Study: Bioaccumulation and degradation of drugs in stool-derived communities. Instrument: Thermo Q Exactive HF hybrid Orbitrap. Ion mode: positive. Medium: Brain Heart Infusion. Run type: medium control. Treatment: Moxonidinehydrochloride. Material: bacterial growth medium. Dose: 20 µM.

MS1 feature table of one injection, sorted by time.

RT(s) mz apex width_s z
121 646.3558 3.3e5 2 -
121 470.2611 3.3e5 8 -
121 271.1291 3.3e5 2 -
121 200.1030 2.7e6 3 -
121 419.2151 2.5e6 2 1
121 239.1390 1.3e6 3 -
121 627.3173 1.3e6 3 1
121 374.1712 9.6e5 4 -
121 310.1876 7.9e5 2 -
121 221.1285 5.5e5 4 -
121 366.2249 5.1e5 2 -
121 283.1654 3.8e5 4 -
121 241.1006 3.8e5 3 -
122 223.0938 4.4e6 2 -
122 328.1658 1.3e6 2 -
122 163.1230 1.2e6 3 -
122 113.0478 7.0e5 2 -
122 561.3130 6.5e5 3 1
122 165.1135 5.2e5 3 -
122 453.2822 4.9e5 2 -
122 408.2493 4.8e5 5 -
122 196.1082 3.4e5 3 -
122 197.1285 4.2e6 4 1
122 489.3649 3.1e6 3 1
122 216.0980 2.1e6 5 -
122 61.2958 1.6e6 3 -
122 61.2968 1.1e6 3 -
122 246.1833 8.5e5 3 -
122 287.1423 7.7e5 4 -
122 267.1687 6.5e5 3 -
122 345.1108 6.3e5 3 -
122 120.0657 5.6e5 10 -
122 152.0706 3.9e5 2 -
123 318.1813 2.4e6 3 -
123 303.2391 2.0e6 3 1
123 199.0714 5.8e5 5 -
123 531.3290 5.4e5 2 -
123 137.0709 4.2e5 3 -
123 240.1019 4.0e5 3 -
123 322.7102 3.9e5 2 2
123 251.1139 3.4e5 2 -
123 452.2507 1.7e6 5 1
123 228.1706 1.3e6 2 -
123 401.2761 9.7e5 3 -
123 644.4135 8.4e5 3 1
123 327.2390 8.1e5 2 -
123 540.3756 8.0e5 3 1
123 348.1555 7.8e5 2 -
123 166.1339 6.8e5 4 -
123 491.2865 5.6e5 5 1
123 332.2082 5.6e5 2 -
123 692.3981 4.5e5 3 1
123 259.1289 4.3e5 3 -
123 244.0970 4.2e5 2 -
123 98.8298 3.4e5 4 -
123 228.1232 3.3e5 3 -
123 208.1082 3.2e5 2 -
123 378.2389 3.0e6 3 1
123 445.2447 1.2e6 4 2
123 496.3237 7.4e5 3 1
123 303.1339 7.1e5 2 -
123 126.0775 5.3e5 2 -
123 523.3607 5.0e5 2 -
123 417.2498 4.7e5 6 -
123 225.1598 3.3e5 2 -
123 148.0605 3.3e5 7 -
123 186.1126 3.3e5 7 -
124 104.1073 3.9e6 8 -
124 498.3289 1.5e6 3 1
124 249.0905 1.3e6 2 -
124 228.0979 6.4e5 2 -
124 233.0591 5.7e5 4 -
124 392.1818 5.1e5 3 -
124 316.1868 3.7e5 4 -
124 172.1445 3.2e5 2 -
124 194.0925 4.2e6 2 1
124 211.1442 2.2e6 3 1
124 268.1292 2.1e6 2 1
124 131.1180 1.8e6 4 -
124 101.0713 6.1e5 8 -
124 324.1455 5.1e5 2 -
124 684.3719 3.8e5 2 -
124 301.2485 3.8e5 2 -
124 435.2605 3.6e5 3 -
125 171.1128 3.0e6 2 1
125 140.0706 2.6e6 2 -
125 113.0712 1.9e6 2 -
125 192.0872 1.3e6 3 -
125 155.1179 1.2e6 2 -
125 232.1182 1.1e6 4 -
125 213.1234 1.1e6 4 -
125 282.1925 1.1e6 2 -
125 151.0867 1.0e6 2 -
125 158.0812 6.8e5 4 -
125 359.2079 6.7e5 2 -
125 678.4183 5.3e5 2 -
125 154.1087 5.3e5 2 -
125 243.0798 4.3e5 3 -
125 366.2248 4.2e5 2 -
125 126.0663 3.9e5 2 -
125 157.0972 3.7e5 3 -
125 314.0918 3.9e6 2 1
125 377.1456 2.3e6 2 1
125 174.1237 1.2e6 3 -
125 239.0849 1.1e6 3 -
125 106.0865 1.0e6 3 -
125 238.1188 9.6e5 3 -
125 270.2177 7.9e5 2 -
125 414.2234 7.5e5 3 -
125 532.3134 6.3e5 2 -
125 273.1443 6.3e5 2 -
125 708.4296 5.8e5 2 -
125 172.1080 5.2e5 3 -
125 150.0662 4.8e5 2 -
125 128.0707 4.7e5 11 -
125 149.1074 3.4e5 4 -
125 126.0915 3.4e5 2 -
125 429.2348 3.3e5 4 -
125 273.1268 2.8e6 2 1
125 210.1126 1.7e6 2 1
125 319.1654 1.4e6 3 -
125 172.0968 1.3e6 2 -
125 143.1180 8.5e5 3 -
125 415.2916 7.4e5 5 1
125 126.0551 6.9e5 26 -
125 251.1393 6.3e5 2 -
125 285.1554 4.7e5 2 -
125 385.2083 4.2e5 5 -
125 459.2633 3.8e5 3 -
125 358.1431 3.8e5 3 -
126 102.1280 3.3e6 9 -
126 60.0643 1.7e6 10 -
126 388.2919 1.7e6 3 -
126 252.1820 1.3e6 2 -
126 176.1281 1.2e6 2 -
126 215.1392 1.0e6 3 -
126 147.0765 9.3e5 2 -
126 337.2235 8.4e5 3 -
126 447.2601 6.3e5 8 -
126 90.0916 5.9e5 4 -
126 643.3818 5.5e5 2 -
126 304.2022 4.8e5 2 -
126 218.1387 4.7e5 3 -
126 292.1767 3.2e5 4 -
126 132.1132 3.7e6 2 -
126 485.3449 2.5e6 3 1
126 199.1441 1.1e6 4 -
126 159.1128 1.0e6 2 -
126 226.1546 4.9e5 2 -
126 244.1289 3.8e5 2 -
126 214.1550 3.7e5 3 -
126 355.1868 3.6e5 5 -
127 230.1135 4.3e6 3 -
127 564.3508 2.2e6 2 1
127 739.4129 1.2e6 2 -
127 443.2500 1.0e6 3 -
127 449.2740 7.3e5 3 -
127 280.1658 4.2e5 4 -
127 204.1228 3.6e5 2 -
127 215.0856 3.5e5 2 -
127 267.1338 3.3e5 4 -
127 269.0882 4.1e6 3 1
127 110.0714 3.0e6 2 -
127 503.1998 2.5e6 2 1
127 228.0646 1.8e6 2 -
127 234.1113 1.5e6 2 -
127 256.2021 1.1e6 2 -
127 576.3506 9.3e5 2 -
127 82.0535 8.4e5 2 -
127 70.0662 5.9e5 2 -
127 400.2918 3.8e5 5 -
127 791.4161 3.7e5 7 -
127 134.1177 3.6e5 3 -
127 69.7058 3.5e5 4 -
127 231.1165 2.9e6 9 -
127 238.1915 2.6e6 3 -
127 562.3347 1.3e6 2 -
127 271.1648 1.1e6 4 -
127 213.0872 1.0e6 4 -
127 226.1181 5.0e5 3 -
127 293.2333 4.9e5 2 -
127 249.1600 4.6e5 6 -
127 465.2476 4.3e5 3 -
127 482.2972 4.1e5 2 -
127 419.2321 3.5e5 4 -
127 212.0920 3.3e5 6 -
128 407.2389 2.8e6 4 -
128 694.4129 1.2e6 2 1
128 649.3318 1.1e6 4 1
128 150.0775 1.0e6 2 -
128 282.1924 9.6e5 2 -
128 314.1789 9.4e5 2 -
128 673.3195 9.0e5 3 1
128 287.1712 8.0e5 2 -
128 69.7046 6.6e5 4 -
128 233.1034 6.3e5 2 -
128 247.1290 6.1e5 5 -
128 159.0917 5.5e5 2 -
128 394.2336 4.6e5 4 -
128 665.3056 4.5e5 2 -
